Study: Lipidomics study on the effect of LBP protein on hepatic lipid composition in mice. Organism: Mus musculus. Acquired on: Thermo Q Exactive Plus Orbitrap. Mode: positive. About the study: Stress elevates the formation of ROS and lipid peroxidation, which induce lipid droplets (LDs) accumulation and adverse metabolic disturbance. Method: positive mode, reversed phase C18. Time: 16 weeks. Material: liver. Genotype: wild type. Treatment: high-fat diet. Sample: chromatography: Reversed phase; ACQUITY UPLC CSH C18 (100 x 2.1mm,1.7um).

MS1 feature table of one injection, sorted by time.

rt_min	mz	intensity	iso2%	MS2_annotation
13.30	595.6534	1.3e6	9
13.30	530.5300	1.2e6	7
13.30	566.6012	9.3e5	-
13.41	647.4624	6.0e6	11
13.51	749.5521	9.6e5	22
13.53	619.5307	2.3e6	9
13.57	815.7043	7.2e6	16	C47H96N2O6P+
13.57	645.5466	2.6e6	10
13.57	837.6864	1.6e6	15
13.57	671.5627	9.3e5	-
13.60	640.5913	1.3e6	12	DG 36:1, C39H74O5 [M+NH4]+
13.80	670.6148	2.2e6	11
13.80	648.6327	1.5e6	10	Cer 42:2;O2, C42H81NO3 [M+H]+
13.87	644.5986	4.9e6	10
13.87	622.6165	3.3e6	10	Cer 40:1;O2, C40H79NO3 [M+H]+
13.87	604.6059	1.4e6	11	Cer 40:1;O2, C40H79NO3 [M+H-H2O]+
13.92	906.2635	4.6e6	80
13.92	933.2746	1.7e6	80
14.10	269.2275	1.5e7	2
14.10	524.4614	9.1e5	10
14.38	658.6148	1.1e6	12	C41H81NNaO3+
14.40	536.5792	5.2e6	8
14.40	637.7006	1.4e6	11
14.40	623.6850	1.1e6	10
14.40	558.5612	9.1e5	9
14.40	594.6330	9.0e5	25
14.54	647.5623	1.5e6	9
14.60	980.2832	4.4e6	86
14.60	1007.2945	1.4e6	87
14.83	672.6305	2.5e6	11
14.83	650.6485	1.7e6	-	Cer 42:1;O2, C42H83NO3 [M+H]+
14.95	817.6142	5.1e6	19
14.95	812.6591	4.8e6	17
14.95	795.6324	1.4e6	21
14.95	840.6910	1.3e6	19
15.13	269.2275	2.0e6	-
15.18	1054.3030	4.2e6	99
15.18	1081.3138	1.2e6	91
15.43	1467.0118	6.0e6	46
15.43	599.5063	4.9e6	10
15.43	1471.9661	2.3e6	46
15.43	1449.9849	2.1e6	41
15.59	1128.3218	3.6e6	107
15.59	533.5290	1.6e6	-
15.59	1156.3337	1.0e6	64
15.75	1469.0274	2.9e6	44
15.78	599.5066	1.4e6	-
15.78	601.5223	1.2e6	12
15.78	1473.9821	1.1e6	45
15.91	1202.3407	3.6e6	-
15.91	1230.3527	1.2e6	76
15.91	1229.3511	9.6e5	-
15.94	868.7430	1.2e6	24	TG 52:6, C55H94O6 [M+NH4]+
16.01	718.8200	1.1e6	-
16.05	818.7269	9.2e5	26
16.10	894.7588	2.3e6	-
16.10	944.7744	2.1e6	-	TG 58:10, C61H98O6 [M+NH4]+
16.10	899.7135	1.6e6	-
16.10	949.7297	1.5e6	-
16.10	694.6169	9.3e5	-	C46H80NO3+
16.12	844.7425	2.5e6	20	TG 50:4, C53H94O6 [M+NH4]+
16.12	849.6978	1.8e6	18	C53H94NaO6+
16.19	1277.3597	3.3e6	73
16.19	1276.3588	2.5e6	-
16.19	1303.3697	9.8e5	-
16.19	1319.3841	9.7e5	-
16.24	920.7739	1.5e7	-
16.24	870.7582	1.0e7	21
16.24	925.7294	8.3e6	-
16.24	946.7897	3.6e6	-
16.24	951.7457	1.8e6	-
16.24	941.7034	1.7e6	-
16.24	561.5601	1.0e6	-
16.24	1004.8687	1.0e6	26
16.26	875.7135	6.4e6	18
16.26	891.6876	1.2e6	22
16.33	858.7608	1.1e6	19
16.40	896.7739	3.0e7	-
16.40	901.7288	1.6e7	-
16.40	922.7893	1.2e7	-
16.40	927.7447	6.8e6	23
16.40	917.7032	2.7e6	25
16.40	1351.3782	2.6e6	84
16.40	980.8681	1.3e6	-
16.40	943.7187	1.2e6	-
16.40	966.8534	1.1e6	-
16.43	794.7265	1.9e6	-
16.43	799.6817	1.0e6	14
16.45	820.7423	6.2e6	20	TG 48:2, C51H94O6 [M+NH4]+
16.45	825.6980	2.9e6	18
16.45	768.7106	1.7e6	-
16.47	846.7580	4.1e7	19
16.47	851.7133	1.7e7	19
16.47	867.6871	2.4e6	-
16.47	930.8516	2.3e6	19
16.47	916.8370	2.0e6	23
16.50	746.8505	1.4e6	-
16.50	1707.4552	9.5e5	-
16.52	872.7735	1.7e8	20
16.52	877.7282	4.4e7	20
16.52	898.7887	4.0e7	-
16.52	900.8016	2.6e7	16
16.52	956.8675	6.8e6	27
16.52	942.8521	5.6e6	22
16.52	893.7029	5.0e6	22
16.52	1732.4656	2.0e6	101
16.52	928.8316	2.0e6	-
16.52	218.1898	1.7e6	-
16.52	218.1966	1.1e6	-
16.52	218.4406	1.1e6	-
16.52	1758.4817	8.9e5	84
16.54	903.7442	1.1e7	-
16.54	968.8677	1.5e6	-
16.56	922.7890	3.5e7	-
16.56	927.7441	1.2e7	-
16.56	948.8051	5.9e6	-
16.56	950.8178	4.8e6	-
16.56	897.7766	2.9e6	-
16.56	714.6216	1.9e6	-	CE 22:6, C49H76O2 [M+NH4]+
16.56	1006.8837	1.8e6	-
16.56	953.7609	1.8e6	-
16.56	943.7191	1.7e6	-
16.56	992.8687	1.6e6	-
16.56	982.8835	1.4e6	-
16.56	369.3528	9.0e5	-
16.58	1424.3962	1.4e6	-
16.63	834.7584	1.2e6	20	TG 49:2, C52H96O6 [M+NH4]+
16.65	860.7739	6.0e6	22	TG 51:3, C54H98O6 [M+NH4]+
16.65	865.7292	3.2e6	18
16.68	886.7902	2.9e6	-	TG 53:4, C56H100O6 [M+NH4]+
16.68	955.7759	1.3e6	23
16.68	891.7449	1.3e6	21
16.70	924.8049	2.8e7	41	TG 56:6, C59H102O6 [M+NH4]+
16.70	929.7602	1.0e7	23	C59H102NaO6+
16.70	982.8838	3.1e6	-
16.70	968.8687	3.1e6	-
16.70	994.8851	1.5e6	25
16.70	945.7345	1.5e6	-
16.70	1008.9004	1.3e6	32	C65H118NO6+
16.72	898.7894	5.4e7	-
16.72	903.7444	2.0e7	-
16.72	919.7188	2.8e6	-
16.77	853.7288	2.0e7	18
16.77	827.7123	6.7e6	-
16.77	869.7030	2.3e6	-
16.79	796.7418	1.1e8	15	TG 46:0, C49H94O6 [M+NH4]+
16.79	822.7575	5.1e7	-	TG 48:1, C51H96O6 [M+NH4]+
16.79	801.6973	9.2e6	17
16.79	880.8315	7.4e6	19
16.79	866.8205	5.3e6	-
16.79	951.8233	3.2e6	-
16.79	1658.4510	2.9e6	-
16.79	906.8479	2.7e6	-
16.79	523.4741	2.6e6	-
16.79	892.8359	2.1e6	-	C56H110NO6+
16.79	1684.4664	1.9e6	-
16.81	874.7890	8.2e8	21
16.81	848.7734	1.5e8	20	TG 50:2, C53H98O6 [M+NH4]+
16.81	900.8042	1.5e8	-
16.81	879.7438	5.7e7	19	C55H100O6 [M+Na]+
16.81	958.8834	2.3e7	23
16.81	944.8675	2.1e7	24
16.81	218.6938	8.7e6	-
16.81	1736.4979	6.4e6	87
16.81	932.8660	6.1e6	25
16.81	218.7005	5.5e6	-
16.81	218.9446	5.4e6	-
16.81	918.8518	5.3e6	20
16.81	930.8487	5.1e6	-
16.81	575.5055	3.7e6	-
16.81	875.8927	3.6e6	-
16.81	601.5223	3.5e6	-	C39H70O5 [M+H-H2O]+
16.81	218.9513	3.3e6	-
16.81	875.6915	2.9e6	-
16.81	577.5215	2.7e6	-
16.81	1710.4818	2.5e6	79
16.81	915.8152	2.5e6	-
16.81	1705.5249	2.1e6	-
16.81	551.5056	2.1e6	-
16.81	212.1900	1.6e6	-
16.81	947.7341	1.3e6	-
16.81	225.4486	1.0e6	-
16.81	225.2044	1.0e6	-
16.83	895.7178	7.1e6	22
16.83	984.9006	4.2e6	25
16.83	970.8850	3.6e6	-
16.83	916.8326	2.6e6	-
16.83	1762.5116	2.0e6	77
16.83	921.7332	1.7e6	27
16.83	225.1976	1.5e6	-
16.83	858.7642	1.2e6	-
16.85	928.8327	7.8e6	-
16.87	905.7597	1.3e7	19
16.92	1574.4339	1.2e6	-
16.94	926.8198	1.7e7	-	TG 56:5, C59H104O6 [M+NH4]+
16.94	862.7890	1.1e7	22
16.94	931.7758	7.1e6	23	C59H104O6 [M+Na]+
16.94	836.7735	4.6e6	-	TG 49:1, C52H98O6 [M+NH4]+
16.94	867.7446	4.4e6	19
16.94	952.8362	3.4e6	-	TG 58:6, C61H106O6 [M+NH4]+
16.94	954.8488	2.6e6	-	C61H112NO6+
16.94	841.7288	1.6e6	20
16.94	1010.9154	9.9e5	30
16.94	947.7500	9.8e5	-
16.94	996.9001	9.4e5	24
16.96	810.7577	9.2e6	18
16.96	888.8048	8.3e6	28	TG 53:3, C56H102O6 [M+NH4]+
16.96	815.7132	3.9e6	16
16.96	893.7602	3.6e6	20	C56H102NaO6+
16.99	369.3529	2.4e6	-	C27H45+
16.99	957.7918	1.6e6	23	C61H106O6 [M+Na]+
17.05	907.7754	9.1e6	22	C57H104NaO6+
17.05	949.7509	1.0e6	-
17.07	876.8044	8.8e8	22	TG 52:2, C55H102O6 [M+NH4]+
17.07	881.7591	3.7e7	20	C55H102O6 [M+Na]+
17.07	960.8984	2.0e7	25
17.07	946.8826	1.9e7	23
17.07	855.7442	1.8e7	-
17.07	219.1974	9.5e6	-
17.07	603.5372	6.5e6	-	C39H72O5 [M+H-H2O]+
17.07	219.2043	6.2e6	-
17.07	219.4481	5.7e6	-
17.07	1736.5786	5.4e6	-
17.07	1714.5125	5.1e6	81
17.07	1741.5329	4.7e6	-
17.07	932.8644	4.2e6	-
17.07	897.7346	4.2e6	-
17.07	219.4550	3.8e6	-
17.07	391.2858	1.5e6	-
17.07	917.8315	1.3e6	-
17.09	850.7888	6.2e8	23
17.09	902.8198	1.7e8	35	TG 54:3, C57H104O6 [M+NH4]+
17.09	894.8517	4.3e7	21
17.09	908.8669	4.1e7	21
17.09	577.5210	1.7e7	-	C37H69O4+
17.09	934.8826	1.5e7	21
17.09	920.8673	1.5e7	22
17.09	1657.5274	1.5e7	76
17.09	928.8356	1.3e7	-
17.09	1683.5427	1.3e7	61
17.09	1688.4962	6.9e6	97
17.09	1709.5599	6.3e6	-
17.09	212.6936	6.1e6	-
17.09	212.7001	4.3e6	-
17.09	212.9444	3.7e6	-
17.09	986.9150	3.5e6	-
17.09	972.8987	3.1e6	-
17.09	212.9508	2.8e6	-
17.09	225.7016	1.7e6	-
17.09	225.7078	1.2e6	-
17.11	824.7733	1.4e9	17
17.11	551.5055	4.9e7	8
17.11	1631.5116	2.0e7	60
17.11	206.1898	1.5e7	-
17.11	1636.4645	1.0e7	80
17.11	206.1961	9.9e6	-
17.11	206.4405	8.1e6	-
17.11	1662.4810	6.1e6	65
17.11	206.4469	5.6e6	-
17.11	301.5448	5.3e6	-
17.11	865.7994	5.2e6	-
17.11	845.7023	4.2e6	23
17.11	871.7193	2.0e6	-
17.11	579.5351	1.8e6	-
17.11	778.7696	1.7e6	-
17.11	279.0944	1.5e6	-
17.11	313.2748	1.5e6	-	C19H37O3+
17.13	829.7284	3.1e7	17
17.15	933.7912	1.5e6	-
17.22	864.8046	1.6e7	-	TG 51:1, C54H102O6 [M+NH4]+
17.22	890.8201	8.8e6	-	TG 53:2, C56H104O6 [M+NH4]+
17.22	869.7600	4.5e6	19
17.22	895.7760	2.5e6	22
17.22	916.8357	1.4e6	-
17.22	918.8503	1.3e6	-
17.24	838.7892	4.7e7	18	TG 49:0, C52H100O6 [M+NH4]+
17.24	843.7443	1.3e7	18
17.24	859.7189	1.2e6	-
17.31	909.7904	9.9e6	-
17.33	904.8355	9.7e7	-	TG 54:2, C57H106O6 [M+NH4]+
17.33	883.7749	2.3e7	20	C55H104O6 [M+Na]+
17.33	930.8512	1.9e7	-
17.33	1744.5586	3.4e6	80
17.33	899.7498	2.7e6	-
17.33	988.9300	2.1e6	-
17.33	974.9142	2.0e6	-
17.35	878.8199	8.0e8	25	TG 52:1, C55H104O6 [M+NH4]+
17.35	1713.5904	2.6e7	78
17.35	948.8989	2.1e7	23
17.35	962.9145	1.9e7	23
17.35	219.7013	8.4e6	-
17.35	605.5527	7.4e6	-	C39H73O4+
17.35	1718.5427	7.3e6	79
17.35	1739.6063	7.0e6	74
17.35	577.5212	6.2e6	-	C37H69O4+
17.35	219.9520	5.6e6	-
17.35	219.7082	5.2e6	-
17.35	219.9589	3.5e6	-
17.35	956.8611	2.4e6	-
17.35	919.8499	1.5e6	-
17.37	852.8049	2.2e9	18
17.37	922.8831	6.6e7	23
17.37	1687.5747	6.4e7	68
17.37	936.8987	6.2e7	25
17.37	579.5370	5.0e7	10
17.37	551.5055	2.9e7	6
17.37	213.1976	2.4e7	-
17.37	213.2042	1.5e7	-
17.37	213.4483	1.4e7	-
17.37	1692.5263	1.1e7	72
17.37	213.4549	9.3e6	-
17.37	873.7346	4.8e6	21
17.37	301.5487	1.9e6	-
17.37	383.3322	1.3e6	-	C27H43O+
17.39	857.7595	3.3e7	18
17.39	301.5422	4.3e6	-
17.39	1659.5389	9.7e5	-
17.39	338.3429	9.2e5	-	C22H43NO [M+H]+
17.39	300.1457	9.1e5	-
17.45	918.8520	1.2e6	-	TG 55:2, C58H108O6 [M+NH4]+
17.48	866.8206	5.3e7	18
17.48	871.7758	1.2e7	19
17.48	892.8362	1.1e7	-	TG 53:1, C56H106O6 [M+NH4]+
17.48	894.8507	8.3e6	16
17.48	897.7914	2.6e6	25
17.48	887.7498	1.2e6	-
17.52	829.7290	3.3e6	15
17.52	855.7443	2.6e6	-
17.57	932.8674	1.1e7	-	TG 56:2, C59H110O6 [M+NH4]+
17.57	911.8070	7.0e6	20
17.57	990.9473	3.1e6	-
17.57	976.9318	2.6e6	-
17.57	958.8827	1.9e6	-
17.57	953.7797	9.0e5	-
17.59	906.8513	1.2e8	-	TG 54:1, C57H108O6 [M+NH4]+
17.59	885.7908	3.6e7	18
17.59	579.5370	2.8e7	9
17.59	607.5689	1.6e7	-
17.59	220.4561	9.2e6	-
17.59	220.4630	6.1e6	-
17.59	901.7657	4.9e6	25
17.59	1769.6531	4.2e6	-
17.59	1774.6073	2.2e6	72
17.59	984.8877	1.8e6	-
17.59	605.5532	1.6e6	-	C39H73O4+
17.59	341.3064	1.5e6	-	C21H41O3+
17.59	1715.6048	1.5e6	84
17.59	226.7093	1.3e6	-
17.59	1742.6289	9.9e5	-
17.61	880.8362	1.4e9	19	TG 52:0, C55H106O6 [M+NH4]+
17.61	964.9304	4.7e7	21
17.61	950.9147	4.4e7	22
17.61	1743.6374	3.3e7	81
17.61	220.2054	1.5e7	-
17.61	1748.5904	1.4e7	81
17.61	220.2123	9.6e6	-
17.61	921.8638	4.8e6	-
17.62	301.5440	2.4e6	-
17.69	883.7760	4.4e6	-	C55H104O6 [M+Na]+
17.69	899.8069	3.2e6	22
17.69	920.8687	1.8e6	-
17.71	894.8521	1.6e7	20	C56H112NO6+
17.78	934.8833	6.4e6	-
17.78	960.8991	1.3e6	-
17.78	939.8391	1.1e6	-
17.80	908.8675	1.1e8	21	TG 54:0, C57H110O6 [M+NH4]+
17.80	913.8223	1.9e7	21	C57H110O6 [M+Na]+
17.80	936.8979	1.0e7	18
17.80	992.9625	5.8e6	27
17.80	978.9468	4.7e6	26	C62H124NO6+
17.80	607.5690	2.5e6	-	C39H75O4+
17.80	929.7964	1.5e6	-
17.80	227.2132	1.3e6	-
17.89	580.6415	9.8e5	-
17.98	936.8985	6.4e6	22
17.98	941.8546	9.0e5	-
18.03	855.7446	2.6e6	-
18.16	964.9300	3.1e6	22
18.63	874.7892	1.8e6	-
18.99	796.7425	1.9e6	-	TG 46:0, C49H94O6 [M+NH4]+
19.75	829.7292	4.1e6	-
19.77	857.7599	7.1e6	-
19.84	228.1061	1.5e6	-
20.39	873.7356	1.4e6	22
20.39	365.1072	1.2e6	-
20.53	876.8072	1.1e6	-	TG 52:2, C55H102O6 [M+NH4]+
20.60	362.9283	1.0e6	-
20.63	226.9529	2.8e6	-
20.63	430.9165	1.6e6	2
20.63	498.9044	1.0e6	-
20.72	881.7618	2.4e6	-
20.72	879.7466	1.7e6	-
20.72	852.8066	1.7e6	19
20.72	897.7356	1.5e6	-
20.72	857.7620	1.2e6	-
20.72	902.8218	1.2e6	-	TG 54:3, C57H104O6 [M+NH4]+
20.72	850.7909	1.1e6	-
20.72	895.7199	1.1e6	-
20.72	880.8363	1.0e6	-
20.72	824.7755	9.8e5	-
20.72	904.8361	9.6e5	-
20.74	876.8063	3.6e6	-	TG 52:2, C55H102O6 [M+NH4]+
20.74	874.7909	2.5e6	-
21.00	876.8065	1.8e6	-	TG 52:2, C55H102O6 [M+NH4]+
21.00	874.7911	1.4e6	-
21.00	881.7621	9.7e5	-
22.55	758.5741	1.1e6	-	PC 34:2, C42H80NO8P [M+H]+
22.55	760.5890	9.3e5	-	PC 34:1, C42H82NO8P [M+H]+
